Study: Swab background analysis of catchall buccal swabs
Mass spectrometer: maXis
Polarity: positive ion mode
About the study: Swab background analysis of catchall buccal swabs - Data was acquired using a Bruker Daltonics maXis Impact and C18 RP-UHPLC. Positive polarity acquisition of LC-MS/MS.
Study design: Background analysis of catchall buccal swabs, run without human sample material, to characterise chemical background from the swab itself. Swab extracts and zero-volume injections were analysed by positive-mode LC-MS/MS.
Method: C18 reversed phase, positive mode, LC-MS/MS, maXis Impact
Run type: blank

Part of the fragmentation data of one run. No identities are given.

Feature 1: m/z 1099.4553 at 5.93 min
- over 50%: 1099.457
- 5 to 20%: 622.023
- up to 5%: 392.199 / 1079.476 / 155.075 / 854.777 / 1097.461 / 809.576 / 462.860 / 810.685 / 494.162 / 898.929 / 477.219 / 953.420 / 381.157 / 763.551 / 217.109 / 538.537 / 545.252 / 760.363 / 619.244 / 957.839

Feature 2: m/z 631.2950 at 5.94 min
- over 50%: 631.292 / 155.071
- 20 to 50%: 173.081
- 5 to 20%: 217.108 / 111.044 / 208.100 / 620.803 / 620.302 / 156.074 / 426.216 / 404.203 / 389.182 / 199.096 / 512.250 / 628.783 / 629.289 / 621.306 / 318.165 / 628.283 / 261.133 / 127.076
- up to 5%: 101.059

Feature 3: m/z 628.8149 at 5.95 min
- over 50%: 155.071
- 20 to 50%: 173.082 / 208.101 / 620.803 / 217.108
- 5 to 20%: 620.303 / 389.182 / 426.216 / 404.200 / 316.150 / 111.044 / 156.074 / 512.250 / 318.164 / 433.206 / 404.702 / 621.305 / 534.771 / 424.697 / 261.136 / 336.145 / 174.085

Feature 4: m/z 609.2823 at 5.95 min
- over 50%: 609.279 / 155.071
- 5 to 20%: 111.044 / 173.081 / 598.287 / 208.102 / 598.785 / 217.109 / 127.075 / 156.073 / 316.152 / 490.241 / 382.190 / 382.690 / 261.132 / 485.187 / 389.182 / 100.054 / 512.253 / 567.269 / 199.097 / 576.275

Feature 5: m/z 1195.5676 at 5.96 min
- over 50%: 1195.572
- 5 to 20%: 155.071 / 1192.628 / 1191.628 / 217.109 / 433.207
- up to 5%: 133.085 / 1193.620 / 1174.590 / 261.133 / 173.080 / 389.184 / 137.057 / 477.237 / 434.215 / 262.135 / 218.109 / 1175.594 / 287.151 / 415.193 / 1190.612 / 1176.588

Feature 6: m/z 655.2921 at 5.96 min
- over 50%: 655.292
- 20 to 50%: 653.307
- 5 to 20%: 155.071 / 173.082 / 208.103 / 217.108
- up to 5%: 377.103 / 643.804 / 361.097 / 111.044 / 452.106 / 251.081 / 624.201 / 89.056 / 653.720 / 326.737 / 336.093 / 157.078 / 492.548 / 326.144 / 445.149 / 462.809

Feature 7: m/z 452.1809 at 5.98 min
- over 50%: 155.071 / 251.081 / 452.180
- 20 to 50%: 273.064 / 361.117 / 430.166
- 5 to 20%: 291.075 / 145.017 / 163.029 / 317.091 / 111.044 / 156.074 / 236.081 / 173.082 / 127.075 / 322.119 / 255.055 / 252.083 / 430.668 / 362.120
- up to 5%: 181.063 / 217.107

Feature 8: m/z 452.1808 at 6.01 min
- over 50%: 155.071 / 251.081
- 20 to 50%: 452.180 / 273.065 / 361.117 / 430.166 / 291.076
- 5 to 20%: 145.018 / 163.028 / 111.044 / 173.081 / 156.074 / 255.056 / 236.083 / 127.075 / 322.118 / 430.671 / 317.090 / 252.083 / 261.134 / 371.169
- up to 5%: 274.068

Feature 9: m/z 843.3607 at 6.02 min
- over 50%: 843.361
- up to 5%: 823.380 / 259.106 / 155.071 / 173.079 / 389.179 / 167.082 / 822.380 / 233.128 / 219.073 / 365.173 / 417.213 / 227.125 / 435.171 / 193.094 / 452.183 / 193.064 / 411.244 / 433.204 / 86.069 / 841.351 / 418.228

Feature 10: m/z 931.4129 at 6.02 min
- over 50%: 931.413
- 5 to 20%: 452.182
- up to 5%: 217.108 / 452.678 / 843.373 / 219.084 / 155.071 / 911.437 / 433.207 / 496.187 / 929.898 / 460.174 / 261.133 / 111.044 / 912.438 / 497.188 / 867.414 / 474.185 / 606.293 / 498.186 / 928.456 / 885.668

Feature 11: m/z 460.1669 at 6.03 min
- over 50%: 155.071 / 377.089 / 289.038
- 20 to 50%: 111.045 / 160.991 / 271.027 / 179.000
- 5 to 20%: 374.130 / 245.046 / 173.081 / 379.093 / 352.110 / 145.021 / 156.074 / 315.057 / 266.081 / 116.963 / 293.037 / 378.092 / 208.100 / 154.031 / 371.170

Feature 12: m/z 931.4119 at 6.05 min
- over 50%: 931.412
- 5 to 20%: 155.071 / 887.397 / 433.209
- up to 5%: 365.166 / 784.350 / 347.164 / 785.355 / 416.810 / 173.084 / 589.596 / 431.257 / 522.015 / 554.137 / 391.192 / 691.490 / 111.052 / 237.077 / 497.201 / 661.510 / 477.339 / 929.437

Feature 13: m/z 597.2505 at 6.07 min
- over 50%: 597.249
- 5 to 20%: 111.044 / 251.082 / 155.071 / 595.230 / 254.103 / 262.979 / 500.065 / 165.112 / 200.100 / 407.221 / 316.108 / 387.753 / 412.991 / 419.212 / 592.327 / 365.945 / 435.201 / 164.929 / 395.094 / 219.079 / 438.192

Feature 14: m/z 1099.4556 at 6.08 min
- over 50%: 1099.455
- up to 5%: 561.245 / 887.376 / 558.211 / 1079.489 / 172.101 / 873.879 / 717.313 / 493.153 / 1080.476 / 759.267 / 741.312 / 598.638 / 339.165 / 666.258 / 1088.624 / 246.094 / 467.852 / 645.010 / 898.839 / 239.096 / 574.416

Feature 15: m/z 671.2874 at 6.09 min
- over 50%: 671.287
- 5 to 20%: 155.072 / 349.191 / 558.204 / 123.079 / 314.156 / 629.173 / 669.311
- up to 5%: 135.006 / 169.129 / 316.066 / 226.155 / 623.029 / 214.910 / 262.126 / 175.089 / 305.134 / 345.197 / 354.182 / 434.194 / 525.075 / 173.111

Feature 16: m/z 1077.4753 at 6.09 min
- over 50%: 1077.473 / 365.169 / 155.070 / 217.108
- 20 to 50%: 259.107 / 433.204 / 219.077 / 581.267 / 193.099 / 366.173 / 797.371 / 435.175 / 649.301 / 149.072 / 582.274
- 5 to 20%: 173.081 / 281.110 / 475.207 / 429.173 / 255.137 / 261.132 / 285.089

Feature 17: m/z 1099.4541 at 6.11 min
- over 50%: 1099.456
- up to 5%: 283.170 / 174.085 / 1078.473 / 219.080 / 107.971 / 558.216 / 281.118 / 435.174 / 975.442 / 539.206 / 345.161 / 564.127 / 605.297 / 1071.876 / 908.887 / 80.947 / 588.274 / 259.102 / 736.675 / 261.113 / 129.051

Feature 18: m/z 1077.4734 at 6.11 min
- over 50%: 1077.471 / 365.170 / 217.107
- 20 to 50%: 259.107 / 433.207 / 155.071 / 219.076 / 193.096 / 581.269
- 5 to 20%: 173.082 / 389.182 / 366.172 / 435.174 / 261.135 / 797.368 / 429.173 / 798.387 / 434.210 / 649.307 / 260.115 / 607.245 / 321.146

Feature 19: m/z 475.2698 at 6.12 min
- over 50%: 123.091
- 20 to 50%: 149.071
- 5 to 20%: 271.144 / 106.066 / 108.068 / 124.092 / 297.133 / 475.269
- up to 5%: 327.205 / 272.150

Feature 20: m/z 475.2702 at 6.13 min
- over 50%: 123.091
- 20 to 50%: 149.071 / 271.143
- 5 to 20%: 108.067 / 106.066 / 124.094
- up to 5%: 297.135 / 298.140 / 150.076 / 419.213 / 119.082

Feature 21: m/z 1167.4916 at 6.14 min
- over 50%: 1167.490
- up to 5%: 367.128 / 1146.512 / 455.184 / 750.472 / 649.296 / 497.258 / 1165.480 / 111.044 / 138.889 / 992.457 / 1099.469 / 847.944 / 1144.726 / 219.078 / 379.087 / 651.268 / 434.222 / 856.510 / 1013.942 / 1045.419 / 437.240

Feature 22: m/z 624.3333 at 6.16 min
- over 50%: 622.028
- 5 to 20%: 540.005 / 123.091 / 477.988
- up to 5%: 393.968 / 558.015 / 475.992 / 149.071

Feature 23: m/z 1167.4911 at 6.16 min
- over 50%: 1167.484
- 5 to 20%: 531.840 / 377.080 / 157.085 / 132.985 / 646.356 / 1165.554 / 438.205 / 493.171 / 1160.514 / 337.103 / 611.264 / 567.205 / 155.076 / 447.253 / 1047.683 / 437.198 / 580.239 / 212.089 / 327.143 / 420.173 / 677.244

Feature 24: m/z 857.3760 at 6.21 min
- over 50%: 857.376
- up to 5%: 855.365 / 491.160 / 855.522 / 837.391 / 174.093 / 215.149 / 516.722 / 77.004 / 365.169 / 467.173 / 218.107 / 650.317 / 836.408 / 605.287 / 624.723 / 239.139 / 501.524 / 553.010 / 771.355 / 251.078 / 230.982

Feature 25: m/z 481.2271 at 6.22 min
- over 50%: 172.098 / 366.344 / 193.902 / 83.050 / 111.044 / 222.908 / 479.240 / 435.143 / 366.204 / 297.109 / 176.111 / 93.061 / 371.231 / 479.187 / 102.091 / 112.073 / 150.083 / 201.049 / 192.085 / 247.259 / 326.313 / 260.918

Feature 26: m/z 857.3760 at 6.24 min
- over 50%: 857.376
- up to 5%: 208.098 / 173.083 / 123.099 / 855.385 / 249.119 / 853.854 / 601.252 / 630.078 / 645.526 / 237.160 / 854.932 / 836.392 / 668.770 / 833.877 / 371.236 / 489.958 / 604.793 / 316.147 / 764.305 / 424.210 / 699.828

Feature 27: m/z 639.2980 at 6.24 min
- over 50%: 639.299
- up to 5%: 111.047 / 149.070 / 477.982 / 164.925 / 460.259 / 636.276 / 455.193 / 259.102 / 187.103 / 406.219 / 636.764 / 293.113 / 481.200 / 155.074 / 421.022 / 439.859 / 495.274 / 582.036

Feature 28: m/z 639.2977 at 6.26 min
- over 50%: 639.297
- up to 5%: 143.074 / 155.070 / 187.096 / 172.100 / 174.088 / 637.284 / 349.160 / 389.177 / 423.052 / 96.978 / 633.059 / 297.125 / 395.373 / 101.057 / 291.122 / 89.060 / 495.284 / 349.190 / 155.096 / 206.075 / 410.268

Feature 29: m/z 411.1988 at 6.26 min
- over 50%: 411.198
- 5 to 20%: 219.176 / 155.069 / 107.066 / 149.079 / 167.122 / 175.047 / 99.986 / 267.994 / 185.115
- up to 5%: 192.082 / 265.866 / 123.095 / 280.095 / 324.226 / 126.124 / 277.013 / 125.990 / 248.292 / 189.071 / 101.057 / 345.248

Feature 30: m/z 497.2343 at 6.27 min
- over 50%: 497.236
- 5 to 20%: 495.220 / 111.044 / 86.063 / 268.112 / 218.933 / 322.107 / 172.100 / 334.138 / 217.104 / 203.954 / 353.167 / 309.169 / 313.161 / 96.081 / 123.080 / 150.008 / 241.055 / 416.197 / 207.033 / 207.101 / 409.190

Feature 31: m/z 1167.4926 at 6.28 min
- over 50%: 1167.492
- up to 5%: 219.077 / 592.227 / 155.068 / 1146.515 / 389.179 / 281.114 / 434.205 / 433.204 / 217.107 / 1147.505 / 650.305 / 649.300 / 261.134 / 111.043 / 156.074 / 592.735 / 173.083 / 220.083 / 477.226 / 221.080

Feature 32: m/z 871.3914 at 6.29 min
- over 50%: 871.393

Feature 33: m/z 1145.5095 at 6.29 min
- over 50%: 217.107 / 155.071 / 433.208 / 219.077 / 1145.507 / 649.305
- 20 to 50%: 435.176 / 173.080 / 865.403 / 261.134 / 389.178 / 434.211 / 281.112 / 477.233 / 650.304
- 5 to 20%: 111.047 / 651.274 / 391.151 / 325.140 / 607.245 / 497.211 / 866.406

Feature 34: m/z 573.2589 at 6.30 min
- over 50%: 155.072
- 20 to 50%: 173.081 / 111.043 / 217.109 / 219.075 / 571.268 / 261.133 / 208.103 / 433.205
- 5 to 20%: 389.180 / 156.074 / 325.137 / 436.174 / 477.224 / 327.147 / 348.157 / 174.086 / 239.087 / 201.066 / 241.101 / 240.104 / 390.184

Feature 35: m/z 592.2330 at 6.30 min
- over 50%: 592.232 / 155.070 / 251.079
- 20 to 50%: 273.064 / 111.043 / 219.077 / 173.082 / 361.116 / 149.069 / 291.076 / 584.762 / 489.157 / 261.133 / 181.039 / 123.091 / 297.134 / 390.160 / 176.087
- 5 to 20%: 435.179 / 217.107 / 344.122 / 584.246

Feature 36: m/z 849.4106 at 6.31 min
- over 50%: 155.071 / 849.410 / 173.082 / 217.108
- 20 to 50%: 389.180
- 5 to 20%: 433.206 / 111.044 / 156.074 / 417.211 / 345.154 / 261.134 / 245.138 / 227.128 / 805.383 / 183.102 / 605.280 / 218.111 / 390.183 / 129.055
- up to 5%: 174.085 / 199.097 / 434.209

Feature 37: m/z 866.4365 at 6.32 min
- over 50%: 849.409 / 155.071
- 20 to 50%: 217.108 / 850.412 / 173.082 / 389.180 / 433.206
- 5 to 20%: 444.182 / 851.413 / 345.154 / 417.211 / 111.045 / 866.433 / 805.383 / 156.073 / 183.102 / 174.084 / 444.685 / 227.128 / 605.279 / 261.133 / 390.181

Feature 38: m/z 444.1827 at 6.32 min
- over 50%: 155.070 / 273.066 / 251.080 / 444.182
- 20 to 50%: 361.117 / 422.168 / 291.074 / 345.122 / 255.056 / 173.081 / 111.044
- 5 to 20%: 322.117 / 252.088 / 228.970 / 145.017 / 181.046 / 379.147 / 422.669 / 314.120 / 380.160 / 192.946 / 181.064

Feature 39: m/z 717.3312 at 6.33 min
- over 50%: 717.329 / 155.071
- 5 to 20%: 217.108 / 706.335 / 706.837 / 173.081 / 714.314 / 598.783 / 208.102 / 156.073 / 598.293 / 433.210 / 111.045 / 707.343 / 715.319
- up to 5%: 261.137 / 490.237 / 684.824 / 200.100 / 389.181 / 390.180 / 336.149

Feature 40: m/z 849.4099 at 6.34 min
- over 50%: 155.071 / 173.082 / 217.108
- 20 to 50%: 849.409 / 389.181
- 5 to 20%: 433.207 / 111.044 / 345.153 / 183.102 / 156.074 / 227.127 / 129.055 / 218.111 / 245.139 / 261.133 / 174.086 / 390.184 / 199.098 / 805.380 / 633.307
- up to 5%: 417.211 / 777.353

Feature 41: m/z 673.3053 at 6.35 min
- over 50%: 673.302
- 20 to 50%: 671.288 / 155.071
- 5 to 20%: 173.081 / 111.045 / 217.109 / 662.309 / 468.228 / 156.076 / 261.135 / 316.150
- up to 5%: 433.207 / 640.296 / 336.145 / 446.211 / 446.715 / 576.272 / 663.816 / 208.103 / 127.076 / 554.262 / 670.298

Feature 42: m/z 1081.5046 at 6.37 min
- over 50%: 1081.506 / 155.071 / 217.108
- 20 to 50%: 433.207 / 173.082
- 5 to 20%: 389.181 / 649.305 / 605.281 / 1037.479 / 434.210 / 261.134 / 156.074 / 1038.480 / 218.111
- up to 5%: 650.308 / 111.044 / 606.286 / 199.097 / 821.378 / 345.155 / 865.404 / 390.184

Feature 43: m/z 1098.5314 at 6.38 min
- over 50%: 1081.504 / 155.071 / 560.231
- 20 to 50%: 1082.507 / 217.108 / 433.207 / 560.732 / 1098.531 / 1083.510
- 5 to 20%: 649.306 / 173.082 / 389.180 / 1037.479 / 605.280 / 561.236 / 434.209 / 650.309
- up to 5%: 1038.482 / 261.135 / 1084.515 / 218.112 / 606.283

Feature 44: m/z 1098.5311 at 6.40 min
- over 50%: 1081.505 / 155.071 / 1082.508
- 20 to 50%: 217.108 / 560.230 / 433.206 / 560.732 / 1083.509
- 5 to 20%: 649.306 / 1098.528 / 173.082 / 389.180 / 561.237 / 1037.478 / 605.279 / 218.110 / 434.210
- up to 5%: 261.133 / 650.307 / 1038.479 / 156.075 / 390.184

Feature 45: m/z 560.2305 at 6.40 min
- over 50%: 155.071 / 560.229
- 20 to 50%: 251.081 / 361.117 / 273.065
- 5 to 20%: 111.045 / 291.074 / 156.075 / 538.218 / 173.082 / 489.164 / 430.168 / 217.107 / 322.119 / 538.719 / 127.076 / 552.244 / 113.058 / 471.153 / 552.745 / 261.133 / 145.018

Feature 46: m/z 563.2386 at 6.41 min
- over 50%: 155.070
- 20 to 50%: 563.237 / 560.731 / 251.081 / 560.228 / 111.044 / 361.117
- 5 to 20%: 173.081 / 273.063 / 561.230 / 217.108 / 322.115 / 291.075 / 156.074 / 430.669 / 538.220 / 145.019 / 538.719 / 466.214 / 389.177 / 561.733 / 489.168

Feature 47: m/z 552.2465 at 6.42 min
- over 50%: 155.071
- 20 to 50%: 173.081 / 217.106 / 111.044
- 5 to 20%: 552.243 / 156.075 / 433.199 / 208.101 / 127.076 / 250.111 / 358.157 / 444.198 / 316.155 / 157.077 / 174.083 / 261.135 / 466.209 / 199.099 / 257.087 / 444.698 / 345.148
- up to 5%: 389.180

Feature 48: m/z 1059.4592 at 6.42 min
- over 50%: 1059.458
- up to 5%: 155.072 / 217.107 / 173.082 / 433.206 / 1039.497 / 1038.473 / 391.195 / 847.174 / 852.066 / 1040.463 / 129.062 / 620.204 / 501.827 / 615.548 / 808.134 / 354.875 / 645.308 / 1057.504 / 386.243 / 255.133 / 650.300

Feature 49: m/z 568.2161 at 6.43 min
- over 50%: 155.071 / 377.090
- 20 to 50%: 271.025 / 217.108 / 111.045 / 378.089 / 289.039 / 173.081
- 5 to 20%: 315.051 / 266.078 / 379.091 / 156.076 / 371.172 / 374.128 / 333.069 / 261.130 / 546.204 / 546.708 / 179.000 / 199.097 / 482.683 / 291.039

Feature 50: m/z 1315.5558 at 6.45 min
- over 50%: 1315.556
- up to 5%: 217.106 / 1313.265 / 155.068 / 260.121 / 838.488 / 1007.957 / 673.813 / 583.246 / 669.274 / 666.782 / 1104.478 / 433.208 / 173.076 / 369.108 / 279.088 / 317.021 / 780.011 / 822.389 / 540.213 / 775.880 / 112.075

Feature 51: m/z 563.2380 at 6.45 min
- over 50%: 563.236 / 155.070
- 20 to 50%: 172.100 / 560.738 / 361.119 / 552.739 / 560.225 / 538.720 / 430.168 / 163.030 / 285.013 / 366.142
- 5 to 20%: 103.075 / 365.884 / 251.080 / 329.203 / 224.183 / 350.845 / 217.107 / 357.148 / 514.704 / 242.090

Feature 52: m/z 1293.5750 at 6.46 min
- over 50%: 1293.572 / 217.108
- 20 to 50%: 259.108 / 365.172 / 155.070 / 433.206 / 539.211 / 581.271 / 193.098 / 429.179 / 391.152 / 219.076
- 5 to 20%: 366.175 / 797.363 / 649.305 / 323.116 / 798.374 / 149.071 / 475.213 / 865.398 / 156.070 / 824.349

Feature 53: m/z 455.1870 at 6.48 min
- over 50%: 455.189
- 5 to 20%: 219.076
- up to 5%: 81.073 / 172.099 / 423.195 / 336.206 / 124.087 / 204.113 / 305.926 / 253.092 / 132.990 / 247.947 / 109.066 / 149.070 / 288.192 / 107.049 / 128.065 / 164.928 / 276.976 / 193.015 / 434.127 / 398.018

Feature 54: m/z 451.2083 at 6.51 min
- over 50%: 451.209
- 5 to 20%: 149.070 / 155.070 / 321.219 / 306.048 / 181.052 / 193.100 / 389.175 / 172.121 / 341.142 / 271.172 / 155.110 / 217.107 / 252.084 / 301.087 / 245.113 / 354.160 / 172.096 / 433.211 / 207.937 / 231.091 / 165.902

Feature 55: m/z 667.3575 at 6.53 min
- over 50%: 167.117 / 123.092 / 315.181 / 665.440 / 193.096
- 20 to 50%: 271.145 / 475.268 / 341.161 / 149.073 / 667.352 / 297.126 / 103.076 / 622.024 / 155.064 / 173.085 / 623.020 / 268.004 / 175.089 / 227.036
- 5 to 20%: 124.096 / 476.271 / 327.204

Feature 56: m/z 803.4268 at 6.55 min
- over 50%: 803.428
- 5 to 20%: 155.070 / 361.117 / 103.074 / 777.812
- up to 5%: 398.212 / 147.103 / 273.068 / 429.259 / 625.289 / 628.290 / 801.342 / 422.046 / 405.184 / 303.123 / 773.522 / 801.906 / 455.207 / 132.988 / 133.100 / 261.132 / 671.294

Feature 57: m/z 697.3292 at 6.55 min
- over 50%: 697.328
- up to 5%: 345.153 / 308.156 / 268.114 / 519.190 / 155.072 / 111.044 / 137.065 / 103.077 / 112.001 / 434.203 / 149.074 / 433.209 / 121.085 / 273.062 / 123.098 / 694.656 / 101.059 / 133.088 / 508.866 / 591.267 / 694.913

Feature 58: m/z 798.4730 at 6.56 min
- over 50%: 397.214 / 103.075
- 20 to 50%: 429.269 / 147.102
- 5 to 20%: 177.114 / 430.273 / 398.213 / 795.904 / 193.101 / 217.113 / 155.071 / 297.190 / 441.241 / 284.055 / 782.430 / 297.126 / 255.138 / 221.142 / 261.129 / 448.835 / 363.181 / 442.239

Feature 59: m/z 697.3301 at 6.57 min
- over 50%: 697.330
- up to 5%: 345.152 / 519.195 / 155.069 / 520.198 / 217.109 / 393.178 / 609.283 / 219.079 / 463.223 / 173.080 / 670.290 / 251.076 / 349.187

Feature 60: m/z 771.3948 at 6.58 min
- over 50%: 123.092
- 20 to 50%: 271.153 / 149.072 / 297.134 / 475.270
- 5 to 20%: 476.274 / 623.331 / 445.193 / 124.096 / 419.216 / 155.072 / 771.399 / 323.112 / 272.155 / 108.068 / 624.334 / 420.220 / 769.312 / 649.312 / 298.135 / 703.281
- up to 5%: 477.274

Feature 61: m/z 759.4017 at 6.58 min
- over 50%: 759.404
- 5 to 20%: 581.270 / 703.280 / 173.083 / 219.079 / 361.117 / 757.327 / 149.072 / 155.069 / 700.286
- up to 5%: 251.074 / 359.169 / 397.214 / 634.275 / 312.119 / 324.122 / 362.125 / 398.214 / 757.433 / 262.161 / 157.095 / 274.069

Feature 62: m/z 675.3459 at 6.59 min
- over 50%: 297.124 / 123.080 / 397.210 / 155.071
- 20 to 50%: 217.107 / 673.305 / 672.293 / 459.247 / 261.131 / 111.043 / 673.346 / 173.084 / 672.350 / 398.214 / 219.078 / 156.074 / 315.133
- 5 to 20%: 298.129 / 353.183 / 464.217 / 281.154 / 124.082

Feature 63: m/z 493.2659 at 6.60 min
- over 50%: 393.178 / 493.266
- 20 to 50%: 394.181
- 5 to 20%: 349.189
- up to 5%: 395.183 / 375.164
